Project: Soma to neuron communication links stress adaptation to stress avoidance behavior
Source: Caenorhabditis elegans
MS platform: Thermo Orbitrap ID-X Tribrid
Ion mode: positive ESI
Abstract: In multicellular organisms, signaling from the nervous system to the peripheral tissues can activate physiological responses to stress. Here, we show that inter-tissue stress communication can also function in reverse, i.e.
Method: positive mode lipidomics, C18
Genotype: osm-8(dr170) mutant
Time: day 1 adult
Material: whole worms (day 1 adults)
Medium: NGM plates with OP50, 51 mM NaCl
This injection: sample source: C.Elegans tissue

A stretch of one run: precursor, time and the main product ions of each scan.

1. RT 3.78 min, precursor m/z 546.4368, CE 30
strong (>30%): 88.1117
medium (5-30%): 58.7294 62.6288 63.6588 65.6130 70.1467 89.7667 92.7098 123.1166 165.9670 185.4607 287.6577

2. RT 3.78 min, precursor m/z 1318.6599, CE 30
strong (>30%): 161.9731 162.9423 169.1767 181.1932 191.9406 197.1629 208.2002 215.0027 224.2488 272.0361 288.9680 311.9468 338.6843 340.2614 348.3204 510.0083 516.7220 526.4829 549.7701 581.2486 620.1225 641.0002 690.1487 763.9464 772.7203 778.9697 786.1986 795.9331 805.7401 911.7268 1049.4957 1086.1804 1088.6936 1152.0326 1196.0549 1276.4094

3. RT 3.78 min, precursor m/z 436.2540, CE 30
strong (>30%): 52.5790 55.9602 64.5566 68.5119 78.4242 89.6523 95.2212 233.8193 268.5306 418.6200

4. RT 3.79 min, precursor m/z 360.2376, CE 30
strong (>30%): 72.5327 88.1118 102.8989 115.6616

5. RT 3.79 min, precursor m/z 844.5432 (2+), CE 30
strong (>30%): 184.0730
medium (5-30%): 844.5307
weak (<5%): 184.0517

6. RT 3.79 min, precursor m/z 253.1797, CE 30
strong (>30%): 52.4894 54.0693 56.2355 94.2448 121.4596 197.1072

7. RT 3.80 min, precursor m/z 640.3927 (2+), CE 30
strong (>30%): 216.1227 640.3930
medium (5-30%): 159.0652 166.1590 184.0733 202.1072 217.1261 284.1850 284.6833 285.1818 298.2010 325.7212 391.7435 392.2454 426.2715 432.7817 433.2832 485.2858 499.3002 533.3326 533.8342 699.4061 768.4613 982.5818 983.5894
weak (<5%): 567.3600

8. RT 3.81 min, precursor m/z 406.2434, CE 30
strong (>30%): 83.5734 88.1117 93.9587 100.5996 112.2865 128.7304 141.4639 174.5259

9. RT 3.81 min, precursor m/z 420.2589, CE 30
strong (>30%): 95.0843 97.0029 171.1389 184.0725

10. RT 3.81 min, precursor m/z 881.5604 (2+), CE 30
strong (>30%): 184.0731 881.5595
medium (5-30%): 166.1588 184.1701 185.0760 202.1082 246.1337 284.1832 302.1953 328.2148 383.3878 385.2690 426.7684 517.3663 618.4105 658.9428 661.2930 698.4584 731.4628 759.5010 759.9957 1714.6176

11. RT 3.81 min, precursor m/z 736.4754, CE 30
strong (>30%): 184.0731

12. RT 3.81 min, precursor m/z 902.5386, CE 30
strong (>30%): 184.0730

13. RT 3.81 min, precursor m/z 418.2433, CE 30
strong (>30%): 59.0603 62.0054 65.0855 88.1116 113.0594 114.0919 258.9041 299.9948

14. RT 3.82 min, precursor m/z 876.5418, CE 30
strong (>30%): 184.0731

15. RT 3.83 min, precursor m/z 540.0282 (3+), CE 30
strong (>30%): 284.6831 334.7277 506.6658 540.0289
medium (5-30%): 177.1114 184.0733 184.1696 186.0780 202.1079 234.1766 267.7089 285.1833 327.2025 335.2298 375.7684 476.3187 477.3131 485.2888 506.9993 521.6805 585.3746 768.4573 868.5492

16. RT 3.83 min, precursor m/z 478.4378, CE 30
strong (>30%): 478.4381
medium (5-30%): 88.1116
weak (<5%): 59.0605 87.8992 123.0908 454.8779

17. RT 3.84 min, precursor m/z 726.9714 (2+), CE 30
strong (>30%): 184.0731 726.9739
medium (5-30%): 156.5009 166.1591 184.1703 185.1741 202.1076 216.1228 217.1273 285.1843 370.4119 468.3111 485.2877 492.4912 518.3571 518.8547 575.8717 619.4099

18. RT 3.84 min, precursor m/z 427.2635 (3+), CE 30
strong (>30%): 143.0936 202.1077 216.1220 250.1536 284.5179 355.8910 356.2230
medium (5-30%): 159.0665 184.1335 184.6345 245.1501 284.1859 284.6833 298.2010 391.6681 391.7437 415.0636 416.2274 459.4811 485.2920 486.2928 491.7966 699.4069 700.4341

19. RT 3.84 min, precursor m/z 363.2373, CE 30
strong (>30%): 50.0153 59.0605 60.9518 66.0617 78.9244 99.0445 143.0941 202.1084

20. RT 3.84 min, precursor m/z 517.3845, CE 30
strong (>30%): 59.0603 99.0187 109.1007 123.1170 166.0798 184.1348 205.1553 210.1235 344.2627 366.1166 399.4152 517.3793

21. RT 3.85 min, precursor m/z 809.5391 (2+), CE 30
strong (>30%): 184.0731 184.1693 809.5395
medium (5-30%): 166.1588 202.1071 285.1812 302.1964 385.2696 476.3169 517.3555 517.8577 617.9055 618.4075 658.9448 659.4468 759.4955 759.9952 868.5523 1151.7300 1152.7325 1434.9100 1435.9087
weak (<5%): 185.0763 284.1855 367.2599 375.7674 426.2706 467.3419 476.8175 485.2859 567.3624 567.8622 568.3624 668.4510 768.4617 1051.6370

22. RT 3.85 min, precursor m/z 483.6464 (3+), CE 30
strong (>30%): 184.1364 202.1086 216.1241 283.1764 284.1830 284.6832 285.1843 334.7248 378.9102 379.2415 391.7450 412.2733 412.6062 425.7770 483.6472 585.3745 975.1657
medium (5-30%): 169.1407 576.3741

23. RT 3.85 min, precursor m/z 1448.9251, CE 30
strong (>30%): 184.1700 1448.9261
medium (5-30%): 160.9930 166.1588 216.1222 285.1810 298.2013 367.2582 385.2708 467.3466 499.3022 581.3797 668.4496 782.4823 864.5586 1065.6611 1147.7374 1234.8124
weak (<5%): 184.0730 202.1072 216.2260 356.7740 363.6884 650.4363 750.5107 811.7293 951.6347 1179.3507 1348.8374

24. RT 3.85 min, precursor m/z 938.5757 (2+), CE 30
strong (>30%): 216.1228 938.5753
medium (5-30%): 166.1590 184.0738 184.1694 202.1076 284.1853 285.1802 298.2021 302.1963 367.2604 385.2702 429.2246 485.2852 499.2991 589.3823 605.3556 629.3333 689.9322 731.4639 746.9469 788.4891 788.9857 831.5132 832.0201 912.5024 994.5902 1195.6901 1295.7570 1296.7645 1409.8000 1410.8060 1578.9589 1579.9427 1693.0035 1693.9628

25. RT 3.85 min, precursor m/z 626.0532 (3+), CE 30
strong (>30%): 202.1058 216.1225 334.7285 555.0180 626.0558
medium (5-30%): 159.0671 162.0757 166.1590 194.4836 284.1863 284.6855 285.1813 325.7251 356.7023 375.7647 426.7769 463.7686 464.2633 476.3178 485.2828 498.2869 525.6544 548.3403 554.6819 567.3734 629.3298 868.5502 1128.5948

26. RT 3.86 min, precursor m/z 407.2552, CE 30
strong (>30%): 127.0154 165.0312 407.2551
medium (5-30%): 95.0857 115.0757 183.0429

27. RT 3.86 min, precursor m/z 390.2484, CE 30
strong (>30%): 88.1120 111.1163 117.8668 142.9095 149.0230 184.0738 195.0679
medium (5-30%): 142.1842

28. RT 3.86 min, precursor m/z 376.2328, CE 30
strong (>30%): 84.9618 88.1118 97.0653 99.0440 113.0599 184.0732

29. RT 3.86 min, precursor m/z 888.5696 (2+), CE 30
strong (>30%): 184.0732 888.5697
medium (5-30%): 185.0768 216.1227
weak (<5%): 202.1078 782.0062

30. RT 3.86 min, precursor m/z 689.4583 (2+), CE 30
strong (>30%): 184.0732
medium (5-30%): 144.1019 185.0765 689.4648
weak (<5%): 216.1225

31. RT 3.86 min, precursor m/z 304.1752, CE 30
strong (>30%): 57.3219 62.3166 94.8096 100.6616 108.0042 152.0373 183.3750

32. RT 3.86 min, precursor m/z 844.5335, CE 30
strong (>30%): 184.0730

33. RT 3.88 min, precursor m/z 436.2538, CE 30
strong (>30%): 95.0858 97.0647 201.6657

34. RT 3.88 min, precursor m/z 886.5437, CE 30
strong (>30%): 184.0731
weak (<5%): 185.0767

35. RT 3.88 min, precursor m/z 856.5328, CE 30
strong (>30%): 184.0730

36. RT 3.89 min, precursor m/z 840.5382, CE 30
strong (>30%): 184.0730
medium (5-30%): 185.0768

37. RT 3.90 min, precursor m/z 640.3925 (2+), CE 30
strong (>30%): 216.1228 391.7435 432.7825 533.3326 640.3924
medium (5-30%): 159.0651 166.1590 184.0730 202.1072 217.1263 284.1854 284.6832 285.1817 291.1936 298.2011 325.7221 326.2237 367.2585 392.2447 426.2726 426.7734 433.2838 485.2854 499.2989 533.8340 567.3636 699.4048 768.4630 982.5837 983.5862 1025.6237
weak (<5%): 245.1492 700.4109

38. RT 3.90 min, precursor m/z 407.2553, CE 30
strong (>30%): 89.0596 97.0646 123.0805 135.0921 165.0314 184.0730 195.1224

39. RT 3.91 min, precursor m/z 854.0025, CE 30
strong (>30%): 184.0730
medium (5-30%): 123.1165 185.0767 202.1078 216.1225 854.0046
weak (<5%): 166.1593 298.2004

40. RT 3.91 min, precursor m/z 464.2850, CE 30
strong (>30%): 88.1117 95.8570 123.1170 202.8400
